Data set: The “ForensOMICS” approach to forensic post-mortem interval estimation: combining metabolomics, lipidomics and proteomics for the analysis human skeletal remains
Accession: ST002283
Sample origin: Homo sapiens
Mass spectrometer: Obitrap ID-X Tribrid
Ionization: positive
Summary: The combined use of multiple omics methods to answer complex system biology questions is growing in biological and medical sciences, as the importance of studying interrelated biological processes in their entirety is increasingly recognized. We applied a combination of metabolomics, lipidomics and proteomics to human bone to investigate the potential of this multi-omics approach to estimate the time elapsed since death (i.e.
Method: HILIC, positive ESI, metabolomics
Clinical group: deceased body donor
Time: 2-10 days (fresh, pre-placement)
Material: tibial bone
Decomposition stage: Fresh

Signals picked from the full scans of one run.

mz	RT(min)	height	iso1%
308.2782	1.77	2.1e5	-
327.0069	1.77	1.8e5	-
888.7983	1.77	1.2e5	-
173.1528	1.78	2.9e5	-
444.3314	1.78	2.0e5	-
407.3356	1.78	1.9e5	-
862.7810	1.78	1.7e5	-
400.3051	1.78	1.4e5	-
322.1846	1.78	1.3e5	-
203.1786	1.78	1.1e5	-
131.1618	1.78	8.5e4	-
584.4348	1.79	2.6e5	-
851.7840	1.79	2.4e5	-
440.3842	1.79	1.3e5	-
879.8109	1.79	1.3e5	-
322.2940	1.79	1.2e5	-
279.2308	1.80	2.5e5	-
672.4878	1.80	2.1e5	-
158.1532	1.80	2.1e5	-
688.4836	1.80	1.9e5	-
791.6176	1.80	1.7e5	-
177.1125	1.80	1.2e5	-
644.9572	1.81	2.9e5	-
488.3572	1.81	2.6e5	-
296.2290	1.81	1.4e5	-
279.1941	1.81	1.3e5	-
419.3145	1.81	1.2e5	-
666.9708	1.81	2.4e5	-
716.5142	1.81	1.9e5	-
303.2306	1.81	1.8e5	-
532.3829	1.81	1.7e5	-
733.0095	1.81	1.2e5	-
716.4344	1.81	1.1e5	-
461.8649	1.81	9.0e4	-
725.0124	1.82	2.6e5	-
775.6205	1.82	2.4e5	-
673.4923	1.82	1.5e5	-
761.5795	1.82	1.3e5	-
732.5082	1.83	2.8e5	-
746.5239	1.83	2.5e5	112
930.8423	1.83	2.5e5	75
576.4088	1.83	2.4e5	-
293.2099	1.83	2.3e5	-
620.4352	1.83	2.2e5	-
628.4613	1.83	2.2e5	-
710.4946	1.83	2.1e5	-
629.4655	1.83	2.1e5	-
733.5476	1.83	2.0e5	-
100.5206	1.83	2.0e5	-
235.1895	1.83	2.0e5	-
923.6932	1.83	2.0e5	-
790.5480	1.83	2.0e5	93
717.5193	1.83	1.8e5	-
195.1371	1.83	1.8e5	-
105.4145	1.83	1.8e5	-
100.5226	1.83	1.7e5	-
761.4628	1.83	1.6e5	-
101.0592	1.83	1.5e5	-
105.4125	1.83	1.5e5	-
359.2183	1.83	1.4e5	-
358.2403	1.83	1.3e5	-
100.6340	1.83	1.3e5	-
100.6322	1.83	1.2e5	-
928.8276	1.84	2.7e5	74
716.5493	1.84	2.5e5	60
804.6014	1.84	2.4e5	-
317.2098	1.84	2.0e5	-
768.5361	1.84	1.9e5	139
754.5213	1.84	1.9e5	85
967.7202	1.84	1.6e5	-
848.5129	1.84	1.4e5	-
115.1966	1.84	9.5e4	-
105.5240	1.84	9.4e4	-
760.5404	1.84	8.8e4	-
105.5259	1.84	8.7e4	-
110.3064	1.85	9.9e4	-
102.2983	1.85	6.6e4	-
905.8290	1.86	2.6e5	-
760.5758	1.86	2.3e5	-
563.4293	1.86	1.9e5	-
559.4182	1.86	1.7e5	-
664.4591	1.86	1.6e5	-
892.5379	1.86	9.9e4	-
110.4159	1.86	6.8e4	-
344.2251	1.87	3.1e5	-
461.3477	1.87	2.7e5	-
612.3721	1.87	1.9e5	-
110.3043	1.87	9.7e4	-
607.4565	1.88	2.6e5	-
291.1942	1.88	1.6e5	-
309.2048	1.88	1.3e5	-
568.3455	1.88	1.1e5	-
330.2084	1.88	1.8e5	-
500.3763	1.88	1.7e5	-
311.2205	1.88	1.2e5	-
102.2997	1.88	7.6e4	-
470.8650	1.89	1.6e5	-
301.2150	1.90	3.0e5	-
656.3983	1.90	2.5e5	-
700.4238	1.90	1.9e5	-
776.5691	1.90	1.9e5	-
319.2257	1.90	1.0e5	-
120.0879	1.90	9.4e4	-
120.0901	1.90	8.4e4	-
146.9797	1.91	3.0e5	-
448.3363	1.91	2.7e5	-
609.9356	1.91	2.4e5	-
565.4082	1.91	2.3e5	-
137.3530	1.91	1.5e5	-
834.6114	1.92	2.6e5	-
477.3567	1.92	2.5e5	-
142.8566	1.92	9.1e4	-
509.6966	1.93	2.6e5	-
744.4505	1.94	2.9e5	-
499.8712	1.94	2.5e5	-
844.0817	1.96	2.9e5	71
822.0694	1.96	2.9e5	-
901.6231	1.97	2.9e5	-
227.1633	1.99	1.3e5	-
612.7582	2.00	2.2e5	90
170.3720	2.00	1.7e5	-
598.0839	2.00	1.6e5	-
170.3758	2.00	1.5e5	-
164.8686	2.00	1.5e5	-
639.9737	2.00	1.5e5	-
164.8722	2.00	1.4e5	-
239.1481	2.00	1.4e5	-
876.5280	2.00	1.3e5	-
637.1131	2.01	1.9e5	-
175.8793	2.01	1.4e5	-
170.4975	2.01	1.2e5	-
651.1195	2.02	2.9e5	-
610.4386	2.02	2.4e5	-
175.8751	2.02	1.4e5	-
170.5010	2.02	1.1e5	-
452.3573	2.03	1.7e5	-
161.3683	2.03	7.9e4	-
718.0203	2.04	2.3e5	-
496.3831	2.04	2.1e5	-
680.4834	2.04	1.9e5	-
696.5003	2.04	1.7e5	-
706.4847	2.04	1.4e5	-
762.0480	2.05	3.0e5	-
702.4996	2.05	2.6e5	-
186.8862	2.05	2.0e5	-
724.5179	2.05	1.7e5	-
388.2536	2.05	1.6e5	-
181.5082	2.05	1.3e5	-
513.3645	2.06	2.8e5	-
192.5147	2.08	2.5e5	-
483.3748	2.08	2.4e5	-
187.0114	2.08	2.1e5	-
579.3581	2.11	2.8e5	-
237.1688	2.12	2.9e5	-
319.2253	2.12	2.5e5	-
680.4739	2.13	2.7e5	-
372.2737	2.15	2.9e5	-
111.0911	2.15	2.3e5	-
301.2149	2.15	2.0e5	-
601.4145	2.15	1.5e5	148
764.0286	2.16	2.8e5	-
644.4561	2.16	2.7e5	62
577.3998	2.16	2.0e5	-
172.1325	2.16	9.0e4	-
594.0893	2.17	3.0e5	-
295.2256	2.17	2.5e5	-
529.7041	2.17	2.2e5	-
807.5525	2.17	2.1e5	94
461.2896	2.17	1.8e5	-
391.2087	2.17	1.5e5	-
683.4682	2.17	1.4e5	-
100.1798	2.17	1.2e5	-
621.8928	2.17	1.1e5	-
100.1818	2.17	1.1e5	-
173.1165	2.17	1.0e5	-
100.2375	2.17	9.4e4	-
877.8015	2.17	9.1e4	-
100.2357	2.17	8.0e4	-
155.1060	2.17	7.1e4	-
900.7982	2.17	6.7e4	-
100.2933	2.17	5.4e4	-
393.2243	2.18	3.0e5	-
195.1372	2.18	1.6e5	-
313.2361	2.18	9.1e4	-
690.9940	2.18	7.4e4	-
346.2577	2.18	7.0e4	-
213.1478	2.18	6.9e4	-
616.0925	2.19	1.9e5	-
274.1638	2.19	1.7e5	-
666.9709	2.19	1.3e5	-
229.1174	2.20	1.7e5	-
483.3028	2.20	1.5e5	-
283.1506	2.20	1.3e5	-
867.5993	2.21	2.4e5	-
544.3790	2.21	1.8e5	80
574.0648	2.21	1.6e5	-
197.0911	2.21	1.3e5	-
102.6277	2.21	8.6e4	-
384.2222	2.22	1.3e5	-
829.5657	2.22	1.3e5	112
428.2481	2.22	1.2e5	-
267.1565	2.22	1.1e5	-
630.4399	2.22	1.1e5	-
165.1114	2.22	1.0e5	-
922.6355	2.22	7.3e4	-
102.6816	2.22	6.1e4	-
102.6837	2.22	5.6e4	-
185.1278	2.22	4.8e4	-
616.4267	2.22	2.5e5	-
505.3154	2.22	2.1e5	51
559.0541	2.22	1.6e5	110
558.4151	2.22	1.5e5	-
370.2948	2.22	1.3e5	-
393.2091	2.22	1.2e5	-
491.8744	2.22	1.2e5	-
483.8770	2.22	1.1e5	-
467.2996	2.22	9.3e4	-
416.2993	2.22	9.3e4	-
253.1635	2.22	9.0e4	-
688.4821	2.23	1.5e5	88
287.1591	2.23	1.1e5	-
573.7299	2.23	1.0e5	-
559.7232	2.23	6.0e4	-
652.9555	2.23	5.8e4	-
908.6206	2.23	5.3e4	-
270.1439	2.23	5.0e4	-
284.3302	2.24	1.9e5	-
710.9967	2.24	1.7e5	-
342.3724	2.24	1.2e5	-
630.7683	2.24	8.6e4	-
223.1532	2.25	2.6e5	-
889.6133	2.25	1.8e5	-
348.2525	2.25	1.7e5	-
358.2428	2.25	9.5e4	-
257.0987	2.25	7.2e4	-
395.3042	2.25	6.2e4	-
256.2990	2.26	3.0e5	-
732.5083	2.26	2.1e5	69
527.3287	2.26	1.5e5	50
851.5781	2.26	9.7e4	68
674.4663	2.26	9.3e4	75
588.4054	2.26	8.7e4	110
186.1118	2.26	7.8e4	-
286.3094	2.26	7.6e4	-
245.1352	2.26	6.9e4	-
582.0357	2.26	5.3e4	-
966.6649	2.26	4.8e4	-
117.1017	2.26	4.5e4	-
201.1090	2.27	1.2e5	-
240.1584	2.27	6.2e4	-
424.3624	2.27	4.3e4	-
696.9807	2.28	9.6e4	-
401.2611	2.28	5.8e4	-
312.3249	2.28	5.7e4	-
754.5204	2.29	1.7e5	78
402.2689	2.29	8.5e4	-
776.5339	2.30	1.5e5	80
718.4929	2.30	1.1e5	77
258.2780	2.31	2.4e5	-
228.2675	2.31	1.8e5	-
446.2947	2.31	8.7e4	-
873.5909	2.31	7.2e4	-
988.6757	2.31	5.1e4	-
955.1501	2.32	2.5e5	-
419.3146	2.32	1.5e5	-
329.0040	2.32	1.3e5	-
682.1403	2.32	1.3e5	-
469.3596	2.32	1.1e5	-
744.5803	2.32	1.1e5	-
603.4156	2.32	1.1e5	-
565.3592	2.32	1.0e5	-
523.6680	2.32	9.9e4	-
549.3410	2.32	8.1e4	52
215.1016	2.32	7.7e4	-
646.1145	2.32	7.5e4	-
479.3082	2.32	6.5e4	-
250.9991	2.32	6.3e4	-
103.9551	2.32	4.0e4	-
643.4469	2.33	5.9e4	-
304.2624	2.33	4.5e4	-
564.0695	2.35	7.4e4	-
741.0073	2.35	6.9e4	-
603.0809	2.35	6.1e4	-
572.4301	2.36	1.9e5	-
219.1734	2.36	1.8e5	-
608.3833	2.36	1.8e5	-
682.9964	2.36	1.6e5	-
366.2245	2.36	1.4e5	-
832.6328	2.36	1.4e5	-
327.2002	2.36	1.3e5	-
400.3778	2.36	1.3e5	-
286.2730	2.36	1.2e5	-
784.5311	2.36	1.1e5	58
477.3085	2.36	1.1e5	-
552.4813	2.36	1.1e5	-
798.5466	2.36	1.1e5	73
842.5735	2.36	1.0e5	70
762.5183	2.36	9.5e4	100
820.5601	2.36	9.2e4	94
955.6518	2.36	8.3e4	-
617.7561	2.36	6.9e4	113
229.1902	2.36	6.8e4	-
624.9552	2.36	6.7e4	-
553.0514	2.36	6.7e4	111
801.0583	2.36	6.6e4	-
877.6614	2.36	6.4e4	-
603.7501	2.36	6.4e4	-
571.3545	2.36	6.3e4	62
480.4245	2.36	6.3e4	-
490.3207	2.36	6.0e4	-
534.3458	2.36	5.5e4	-
258.1437	2.36	4.8e4	-
632.7662	2.36	4.7e4	-
906.6958	2.36	4.6e4	-
895.6038	2.36	4.3e4	-
804.4866	2.36	4.1e4	-
711.1577	2.37	1.4e5	-
244.2050	2.37	1.3e5	-
582.4017	2.37	1.0e5	-
538.3432	2.37	8.0e4	-
567.7265	2.37	6.8e4	139
227.1382	2.37	5.0e4	-
668.9815	2.37	4.9e4	-
389.3004	2.37	4.9e4	-
892.5389	2.37	4.6e4	-
550.9183	2.37	4.5e4	-
295.1253	2.39	8.3e4	-
582.7365	2.39	5.0e4	-
273.1435	2.40	1.8e5	-
687.1388	2.40	1.5e5	-
372.3468	2.40	1.3e5	-
493.9833	2.40	9.6e4	-
612.0865	2.40	7.7e4	-
567.3598	2.40	7.3e4	-
384.2949	2.40	7.3e4	-
282.0737	2.40	7.0e4	-
999.6786	2.40	6.8e4	-
593.3676	2.40	5.6e4	-
469.8612	2.40	5.3e4	-
124.0864	2.40	5.0e4	-
632.4313	2.40	4.9e4	-
644.4069	2.40	4.7e4	-
658.1226	2.40	4.5e4	-
865.0877	2.40	4.1e4	-
647.1071	2.41	5.6e4	-
173.4612	2.42	2.0e5	-
725.8327	2.42	1.3e5	-
577.3647	2.42	1.2e5	52
626.7629	2.42	6.0e4	-
570.1440	2.43	2.7e5	-
904.6897	2.43	2.5e5	-
491.3727	2.43	2.4e5	-
665.4171	2.43	2.2e5	26
569.8931	2.43	2.2e5	86
564.3569	2.43	2.1e5	-
709.4428	2.43	1.9e5	72
643.4040	2.43	1.9e5	57
624.4536	2.43	1.8e5	-
283.1741	2.43	1.8e5	-
599.3778	2.43	1.7e5	-
687.4298	2.43	1.7e5	-
559.1375	2.43	1.7e5	-
344.2423	2.43	1.4e5	-
949.7196	2.43	1.4e5	-
558.8864	2.43	1.4e5	72
552.3501	2.43	1.4e5	126
326.2315	2.43	1.4e5	-
555.3517	2.43	1.4e5	-
696.4351	2.43	1.2e5	-
652.4092	2.43	1.2e5	36
402.2955	2.43	1.0e5	-
264.2312	2.43	9.9e4	-
349.1825	2.43	9.7e4	-
508.4555	2.43	9.3e4	-
596.7105	2.43	8.6e4	-
773.6153	2.43	8.3e4	-
251.1357	2.43	7.9e4	-
597.0772	2.43	7.0e4	83
602.9418	2.43	6.9e4	-
740.4616	2.43	6.6e4	-
833.6361	2.43	6.6e4	-
552.1299	2.43	6.1e4	-
424.3624	2.43	6.1e4	-
123.1163	2.43	6.0e4	-
662.1170	2.43	5.9e4	-
377.3257	2.43	5.9e4	-
573.3932	2.43	5.9e4	-
525.0409	2.43	5.7e4	-
511.8276	2.43	5.3e4	-
562.8854	2.43	5.2e4	-
760.4604	2.43	5.0e4	-
274.2731	2.43	5.0e4	-
519.0406	2.43	4.9e4	-
716.4340	2.43	4.6e4	-
609.3852	2.43	4.6e4	-
102.1273	2.43	4.5e4	-
705.5111	2.43	4.4e4	-
256.1898	2.43	4.4e4	-
581.1506	2.44	1.6e5	-
580.8998	2.44	1.2e5	99
